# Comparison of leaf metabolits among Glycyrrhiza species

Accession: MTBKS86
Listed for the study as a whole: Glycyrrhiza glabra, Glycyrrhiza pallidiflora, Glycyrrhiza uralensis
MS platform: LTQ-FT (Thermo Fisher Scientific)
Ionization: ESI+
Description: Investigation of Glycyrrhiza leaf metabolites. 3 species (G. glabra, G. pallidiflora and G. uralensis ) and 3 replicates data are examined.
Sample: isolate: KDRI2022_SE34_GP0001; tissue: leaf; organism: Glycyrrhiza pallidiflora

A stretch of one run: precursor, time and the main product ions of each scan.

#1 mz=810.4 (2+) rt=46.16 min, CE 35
ms2:
  736.4: 100
  737.0: 73
  679.9: 55
  680.5: 34
  788.1: 32
  1164.5: 32
  666.1: 22
  722.6: 21
  1165.6: 15
  793.1: 14
  1065.5: 12
  1221.6: 12
  727.8: 9
  994.5: 7
  1222.6: 6
  1066.6: 6
  801.7: 5
  308.2: 4
  794.1: 4
  538.3: 4
  456.4: 3
  995.4: 3
  780.4: 3
  439.2: 3
  1166.6: 3
  666.9: 2
  789.1: 2
  1223.6: 2
  723.5: 2

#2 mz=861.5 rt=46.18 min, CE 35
ms2:
  775.4: 100
  843.5: 27
  551.3: 25
  763.4: 7
  552.3: 2

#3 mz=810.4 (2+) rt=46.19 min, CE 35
ms2:
  736.6: 100
  679.9: 31
  680.5: 23
  1164.6: 16
  722.6: 13
  1165.5: 11
  787.9: 10
  788.6: 10
  665.9: 8
  737.4: 8
  666.6: 7
  1221.6: 7
  1065.5: 6
  793.4: 5
  728.1: 5
  794.1: 4
  1066.6: 4
  994.5: 4
  792.8: 3
  1222.6: 3
  801.7: 3
  727.4: 3
  308.2: 3
  1166.7: 2
  995.5: 2

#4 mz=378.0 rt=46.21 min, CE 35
ms2:
  310.0: 100

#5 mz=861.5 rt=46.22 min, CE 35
ms2:
  775.4: 100
  843.5: 26
  551.4: 25
  763.5: 6
  550.5: 4
  552.4: 3

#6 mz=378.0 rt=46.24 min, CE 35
ms2:
  310.0: 100

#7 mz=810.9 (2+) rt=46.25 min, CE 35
ms2:
  736.3: 100
  737.0: 91
  679.8: 50
  680.5: 47
  788.1: 34
  1164.5: 32
  1165.6: 17
  793.3: 16
  722.3: 15
  665.8: 14
  1065.5: 13
  666.5: 13
  1221.5: 13
  723.0: 11
  727.6: 8
  994.5: 7
  1222.6: 7
  794.1: 6
  1066.5: 5
  308.2: 4
  802.0: 4
  439.3: 4
  801.4: 4
  728.4: 4
  456.3: 3
  538.2: 3
  1166.7: 3
  671.1: 3
  995.5: 3
  792.5: 3
  780.4: 3
  1358.6: 2
  421.2: 2
  789.0: 2
  555.2: 2

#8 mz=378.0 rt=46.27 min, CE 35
ms2:
  309.9: 100

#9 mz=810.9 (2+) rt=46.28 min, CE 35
ms2:
  736.4: 100
  737.0: 72
  679.9: 54
  680.6: 40
  788.1: 28
  1164.5: 27
  666.1: 22
  723.0: 15
  1165.5: 14
  793.5: 13
  1065.5: 13
  1221.6: 11
  722.4: 9
  728.2: 8
  1222.6: 6
  994.5: 6
  801.7: 5
  1066.5: 5
  538.3: 3
  667.0: 3
  1166.7: 3
  456.2: 3
  555.3: 3
  780.2: 2
  308.2: 2
  439.3: 2
  995.5: 2
  792.3: 2
  671.2: 2
  1223.6: 2

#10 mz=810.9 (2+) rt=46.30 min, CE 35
ms2:
  736.6: 100
  680.0: 53
  788.1: 18
  666.1: 16
  1164.5: 15
  722.6: 13
  1165.6: 11
  793.1: 9
  1065.5: 9
  1221.6: 8
  737.4: 7
  681.0: 6
  1222.6: 6
  994.5: 4
  1066.6: 4
  727.7: 4
  801.7: 3
  794.1: 3
  308.3: 3
  789.0: 2

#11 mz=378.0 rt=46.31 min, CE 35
ms2:
  309.9: 100

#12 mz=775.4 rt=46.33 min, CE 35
ms2:
  689.4: 100
  757.4: 19
  551.3: 13
  465.3: 11
  677.4: 4

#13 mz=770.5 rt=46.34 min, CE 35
ms2:
  607.5: 100
  608.6: 73
  752.3: 52
  475.3: 48
  555.4: 45
  726.2: 31
  532.2: 28
  531.2: 27
  609.5: 24
  751.5: 24
  539.4: 20
  724.3: 19
  753.0: 17
  573.5: 14
  657.5: 14
  734.7: 14
  605.6: 13
  619.3: 13
  711.6: 13
  655.4: 12
  716.3: 11
  638.5: 11
  706.6: 11
  714.0: 10
  656.3: 10
  500.7: 10
  695.9: 9
  719.3: 9
  658.6: 9
  726.9: 9
  685.6: 9
  477.3: 9
  710.9: 8
  676.5: 8
  560.5: 8
  649.5: 8

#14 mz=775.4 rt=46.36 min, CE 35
ms2:
  689.4: 100
  757.4: 19
  551.3: 12
  465.3: 11
  677.4: 4

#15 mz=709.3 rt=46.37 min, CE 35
ms2:
  635.1: 100
  653.1: 69
  691.2: 50
  633.2: 12
  617.2: 8
  673.3: 3
  299.1: 3
  355.2: 3
  339.2: 3
  577.2: 2

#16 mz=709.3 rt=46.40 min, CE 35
ms2:
  635.1: 100
  653.1: 65
  691.2: 48
  633.3: 11
  617.2: 9
  355.3: 3
  299.2: 3
  673.3: 3
  339.2: 3
  577.2: 2

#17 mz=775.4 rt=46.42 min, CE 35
ms2:
  689.4: 100
  757.4: 18
  551.3: 12
  465.2: 11
  677.4: 4

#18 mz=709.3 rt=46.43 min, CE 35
ms2:
  635.2: 100
  653.1: 61
  691.2: 52
  633.2: 12
  617.2: 8
  355.2: 4
  299.1: 3
  339.1: 3
  673.2: 2
  577.3: 2

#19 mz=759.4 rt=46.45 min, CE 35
ms2:
  535.3: 100
  465.3: 77
  689.4: 8
  597.4: 2

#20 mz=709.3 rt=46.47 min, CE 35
ms2:
  635.2: 100
  653.1: 65
  691.2: 52
  633.3: 12
  617.2: 9
  355.2: 4
  339.2: 3
  299.2: 3
  673.2: 3
  577.3: 2
  395.2: 2

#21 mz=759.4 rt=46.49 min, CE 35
ms2:
  535.3: 100
  465.3: 76
  689.5: 7
  597.5: 2

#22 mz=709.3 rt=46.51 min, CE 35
ms2:
  635.1: 100
  653.1: 70
  691.2: 55
  633.3: 11
  617.2: 11
  355.2: 4
  673.3: 4
  299.1: 3
  339.2: 3

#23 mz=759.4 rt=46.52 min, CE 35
ms2:
  535.3: 100
  465.3: 80
  689.4: 9
  597.4: 2

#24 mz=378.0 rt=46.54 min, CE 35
ms2:
  310.0: 100

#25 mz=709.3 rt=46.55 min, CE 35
ms2:
  635.2: 100
  653.2: 72
  691.2: 60
  633.2: 12
  617.2: 11
  355.2: 6
  577.2: 3
  673.3: 3
  299.2: 3

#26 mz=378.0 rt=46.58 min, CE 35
ms2:
  310.0: 100

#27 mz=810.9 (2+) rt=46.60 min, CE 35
ms2:
  736.4: 100
  680.0: 83
  737.0: 68
  1164.5: 27
  666.1: 22
  787.9: 19
  722.5: 15
  1165.6: 13
  1221.6: 13
  1065.5: 12
  793.2: 12
  723.1: 11
  788.7: 10
  994.4: 6
  801.7: 6
  794.1: 6
  728.1: 6
  681.0: 6
  1066.5: 5
  1222.6: 5
  308.2: 3
  727.5: 3
  456.2: 3
  439.3: 3
  995.5: 3
  1166.6: 3
  671.3: 2
  538.3: 2
  1136.6: 2
  667.0: 2
  780.3: 2

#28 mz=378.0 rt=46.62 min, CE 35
ms2:
  310.0: 100

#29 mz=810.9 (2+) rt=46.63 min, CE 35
ms2:
  736.6: 100
  680.1: 53
  788.1: 19
  1164.5: 18
  722.7: 14
  666.1: 12
  1165.6: 9
  793.6: 8
  1065.5: 8
  737.4: 8
  1221.6: 7
  680.9: 5
  727.7: 4
  994.4: 4
  1222.6: 4
  1066.5: 3
  801.6: 3
  788.9: 3
  792.8: 3
  538.3: 2

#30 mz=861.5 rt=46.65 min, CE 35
ms2:
  775.4: 100
  843.5: 29
  551.3: 26
  550.4: 7
  552.3: 7
  763.4: 7
  695.5: 5
  549.4: 4
  745.4: 2
  749.4: 2

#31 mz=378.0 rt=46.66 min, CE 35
ms2:
  310.0: 100

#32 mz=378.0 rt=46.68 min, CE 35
ms2:
  310.0: 100

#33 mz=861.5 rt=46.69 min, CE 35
ms2:
  775.4: 100
  843.4: 29
  551.3: 27
  763.5: 8
  695.5: 6
  552.3: 6
  550.3: 5
  549.3: 3
  677.4: 3
  745.4: 3
  723.4: 2
  553.4: 2

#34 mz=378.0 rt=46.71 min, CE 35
ms2:
  310.0: 100

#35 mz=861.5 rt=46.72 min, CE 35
ms2:
  775.4: 100
  551.3: 25
  843.6: 24
  695.5: 11
  550.4: 8
  763.5: 8
  552.4: 8
  842.9: 8
  549.3: 5
  677.4: 3
  762.6: 3
  705.5: 2
  553.5: 2
  535.4: 2
  723.5: 2

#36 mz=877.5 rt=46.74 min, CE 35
ms2:
  791.4: 100
  859.4: 13
  773.5: 5
  693.4: 4
  721.4: 3
  705.4: 3
  609.3: 2
  723.4: 2
  739.3: 2

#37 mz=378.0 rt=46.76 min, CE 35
ms2:
  310.0: 100

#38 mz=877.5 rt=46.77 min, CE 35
ms2:
  791.3: 100
  859.4: 13
  773.5: 5
  693.4: 4
  721.3: 3
  705.4: 2
  739.3: 2
  723.4: 2
  609.4: 2
  831.3: 2

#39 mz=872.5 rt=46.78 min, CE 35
ms2:
  854.4: 100
  543.3: 36
  623.3: 33
  349.3: 30
  275.3: 22
  513.6: 20
  423.4: 19
  607.4: 18
  853.4: 17
  565.5: 17
  677.4: 16
  786.5: 15
  503.3: 14
  527.5: 14
  529.5: 13
  525.3: 12
  431.0: 12
  605.7: 11
  511.5: 11
  625.4: 10
  331.3: 10
  692.3: 10
  447.3: 10
  641.5: 9
  347.3: 8
  785.3: 8
  467.3: 8
  541.3: 8
  291.3: 8
  353.3: 8
  485.4: 7
  515.5: 7
  613.4: 7
  433.3: 7
  836.5: 7
  413.3: 7

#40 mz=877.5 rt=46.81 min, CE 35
ms2:
  791.4: 100
  859.4: 11
  773.4: 5
  693.4: 4
  721.3: 2
  705.5: 2
